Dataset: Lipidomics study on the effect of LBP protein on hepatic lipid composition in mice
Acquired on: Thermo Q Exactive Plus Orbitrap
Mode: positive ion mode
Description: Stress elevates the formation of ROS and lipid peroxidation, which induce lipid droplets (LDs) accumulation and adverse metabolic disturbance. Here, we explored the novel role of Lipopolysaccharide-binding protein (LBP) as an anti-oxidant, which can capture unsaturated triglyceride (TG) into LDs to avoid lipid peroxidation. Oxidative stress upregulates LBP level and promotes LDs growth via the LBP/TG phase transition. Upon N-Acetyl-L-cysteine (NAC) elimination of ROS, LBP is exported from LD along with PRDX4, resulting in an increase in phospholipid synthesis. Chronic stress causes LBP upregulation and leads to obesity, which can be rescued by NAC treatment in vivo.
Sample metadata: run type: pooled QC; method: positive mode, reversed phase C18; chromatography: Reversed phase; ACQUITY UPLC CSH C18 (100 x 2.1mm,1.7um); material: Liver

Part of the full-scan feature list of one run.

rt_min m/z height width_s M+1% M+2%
13.56 915.629 9.4e5 9 60 -
13.56 834.678 7.7e5 8 134 -
13.56 367.322 7.5e5 7 - -
13.56 631.568 6.8e5 8 56 -
13.56 847.728 6.8e5 9 - -
13.56 1279.026 6.5e5 7 148 -
13.56 1250.010 5.3e5 5 146 -
13.56 783.576 5.3e5 9 - -
13.56 1275.015 5.2e5 5 90 -
13.56 427.329 4.6e5 8 - -
13.56 209.675 4.1e5 8 - -
13.56 906.175 3.9e5 9 - -
13.56 957.635 3.5e5 13 - -
13.58 666.607 1.1e7 7 46 11
13.58 640.591 8.9e6 7 48 13
13.58 853.660 8.0e6 8 54 20
13.58 1630.399 6.3e6 5 107 62
13.58 203.923 6.1e6 7 16 -
13.58 1460.241 3.7e6 7 97 51
13.58 203.929 3.3e6 7 13 -
13.58 204.173 3.1e6 7 - -
13.58 1245.035 3.0e6 5 169 -
13.58 1652.381 2.5e6 5 117 72
13.58 1486.256 2.2e6 5 88 50
13.58 204.180 1.7e6 7 - -
13.58 842.662 1.7e6 7 73 -
13.58 1652.882 1.5e6 5 201 -
13.58 209.418 1.4e6 8 - -
13.58 687.537 1.0e6 9 60 -
13.58 605.554 9.0e5 9 45 -
13.58 209.669 8.2e5 7 - -
13.58 1235.048 7.9e5 5 - -
13.58 209.424 7.5e5 8 - -
13.58 842.161 7.1e5 5 - -
13.58 876.658 6.8e5 8 96 -
13.58 826.690 6.1e5 8 68 -
13.58 1294.117 6.0e5 7 105 -
13.58 872.181 4.9e5 8 - -
13.58 694.637 4.8e5 8 - -
13.58 761.591 4.6e5 9 - -
13.58 447.843 3.5e5 9 - -
13.58 314.270 3.5e5 91 - -
13.60 645.546 1.1e7 11 42 12
13.60 661.520 2.1e6 8 41 -
13.60 806.692 1.5e6 5 55 30
13.60 339.291 1.5e6 8 24 -
13.60 694.601 1.3e6 8 50 -
13.60 1268.100 9.6e5 8 80 39
13.60 834.720 7.4e5 7 - -
13.60 900.660 6.6e5 9 - -
13.60 899.655 6.1e5 11 - -
13.60 722.632 5.0e5 7 - -
13.60 936.659 4.9e5 8 - -
13.60 342.310 4.5e5 7 - -
13.60 935.654 4.2e5 11 - -
13.60 914.626 3.7e5 13 - -
13.60 854.705 3.5e5 16 - -
13.62 811.646 1.4e6 12 - -
13.62 699.556 4.5e5 8 - -
13.62 720.617 4.5e5 12 - -
13.62 895.646 3.5e5 12 76 79
13.62 860.736 3.5e5 9 - -
13.65 828.691 4.9e5 13 - -
13.69 802.636 6.4e5 12 54 19
13.69 876.806 3.6e5 12 - -
13.71 697.578 2.3e6 7 47 11
13.71 629.553 1.4e6 5 - -
13.71 713.552 3.7e5 5 - -
13.71 607.570 3.4e5 5 - -
13.74 870.699 2.7e6 8 61 21
13.74 692.623 1.9e6 7 47 -
13.74 1046.778 1.8e6 7 54 20
13.74 1023.702 1.6e6 8 60 21
13.74 1018.746 1.5e6 8 61 22
13.74 1051.733 1.4e6 7 66 22
13.74 580.606 6.2e5 7 43 -
13.74 1039.676 4.9e5 8 71 -
13.74 1067.706 4.6e5 6 62 -
13.74 893.601 3.9e5 6 - -
13.74 1074.809 3.6e5 7 - -
13.74 892.678 3.5e5 7 68 -
13.76 1368.389 1.5e6 5 118 -
13.76 834.683 1.1e6 5 57 -
13.78 666.607 4.0e6 7 45 9
13.78 799.644 8.5e5 12 - -
13.78 770.538 4.8e5 11 - -
13.78 800.572 4.8e5 7 - -
13.78 337.275 3.4e5 12 - -
13.78 701.544 3.4e5 5 - -
13.80 749.753 6.9e6 7 55 16
13.80 735.738 6.7e6 7 57 15
13.80 686.589 4.5e6 7 43 17
13.80 692.670 3.8e6 7 - -
13.80 1296.257 3.0e6 5 101 48
13.80 693.691 2.8e6 5 48 -
13.80 738.603 2.0e6 7 45 -
13.80 721.722 1.4e6 7 56 -
13.80 707.681 9.1e5 7 33 -
13.80 612.612 7.9e5 8 43 -
13.80 706.685 7.6e5 7 - -
13.80 732.585 5.6e5 7 58 -
13.80 728.573 4.9e5 8 57 -
13.80 822.722 4.7e5 8 - -
13.83 654.643 1.9e6 7 55 -
13.83 676.625 6.0e5 7 - -
13.83 256.265 3.9e5 88 - -
13.85 1292.223 8.2e6 5 94 43
13.85 1270.237 1.5e6 6 - -
13.85 770.633 1.5e6 7 48 -
13.85 852.653 8.5e5 9 - -
13.85 522.563 8.2e5 9 - -
13.85 798.664 7.5e5 8 - -
13.85 775.590 6.5e5 5 - -
13.85 820.708 5.2e5 8 53 -
13.87 709.722 7.7e6 7 48 13
13.87 1244.225 4.3e6 5 89 43
13.87 695.705 1.4e6 7 52 -
13.87 586.595 1.3e6 5 - -
13.87 680.669 6.5e5 8 - -
13.87 264.270 6.5e5 11 - -
13.87 722.540 5.9e5 5 - -
13.87 681.667 5.0e5 7 - -
13.87 702.555 4.9e5 13 - -
13.87 947.686 4.6e5 9 - -
13.87 354.338 3.8e5 89 - -
13.89 723.738 7.6e6 7 47 12
13.89 829.720 7.3e6 7 50 16
13.89 660.573 4.0e6 8 47 17
13.89 666.654 3.3e6 7 - -
13.89 712.587 2.2e6 7 46 -
13.89 667.675 2.1e6 7 56 -
13.89 851.701 1.3e6 8 59 -
13.89 682.601 1.0e6 7 - -
13.89 301.544 8.3e5 13 - -
13.89 774.556 6.0e5 5 - -
13.89 706.569 5.0e5 7 - -
13.89 744.521 4.3e5 5 - -
13.89 764.579 3.6e5 20 - -
13.89 743.515 3.6e5 5 - -
13.91 933.274 5.2e6 8 93 79
13.91 794.691 3.1e6 7 47 -
13.91 226.562 2.2e6 5 - -
13.91 226.812 2.0e6 5 47 -
13.91 227.062 1.9e6 5 21 -
13.91 226.569 1.5e6 5 - -
13.91 948.290 1.4e6 7 62 43
13.91 226.819 1.3e6 5 46 -
13.91 1456.292 1.2e6 5 77 -
13.91 227.069 1.2e6 5 - -
13.91 938.287 8.0e5 7 - -
13.91 892.239 6.6e5 7 - -
13.91 893.238 6.1e5 5 - -
13.91 891.239 6.0e5 5 - -
13.91 696.632 5.9e5 9 57 -
13.91 974.701 3.3e5 10 - -
13.94 947.290 8.5e5 8 - -
13.94 850.657 7.9e5 7 - -
13.94 1046.779 6.9e5 5 - -
13.94 902.672 6.3e5 7 48 -
13.94 911.735 3.8e5 14 - -
13.96 817.719 3.6e6 8 54 19
13.96 839.705 8.8e5 6 - -
13.98 736.741 3.4e5 5 - -
14.00 649.636 5.8e6 7 - -
14.00 631.626 2.0e6 8 - -
14.00 226.953 7.0e5 8 - -
14.02 626.594 5.2e6 7 43 10
14.02 661.542 1.2e6 7 42 -
14.02 648.578 1.0e6 5 35 -
14.02 1188.380 7.4e5 5 110 107
14.02 288.923 6.9e5 13 - -
14.02 727.715 4.3e5 5 - -
14.02 713.699 4.3e5 7 - -
14.04 656.586 2.2e6 7 43 -
14.04 736.648 9.5e5 5 54 -
14.04 765.605 5.5e5 10 - -
14.04 787.588 4.5e5 5 - -
14.04 782.634 4.5e5 4 - -
14.07 682.602 8.3e6 5 48 12
14.07 708.618 6.2e6 6 53 26
14.07 768.675 6.0e6 8 57 18
14.07 773.630 5.0e6 6 53 12
14.07 687.557 4.5e6 6 47 -
14.07 713.574 3.7e6 6 45 14
14.07 851.702 1.2e6 6 39 -
14.07 633.546 7.9e5 4 - -
14.07 862.751 6.0e5 4 - -
14.07 861.745 5.1e5 4 - -
14.07 328.322 5.0e5 193 - -
14.07 286.239 4.9e5 92 - -
14.07 1205.321 4.6e5 4 - -
14.07 828.652 4.6e5 5 - -
14.07 467.376 4.6e5 4 - -
14.07 806.572 3.7e5 8 - -
14.09 734.634 2.1e6 8 52 -
14.09 200.152 1.3e6 6 - -
14.09 739.588 1.2e6 9 - -
14.09 547.451 1.1e6 5 - -
14.09 968.744 8.7e5 13 79 -
14.09 833.687 7.4e5 5 - -
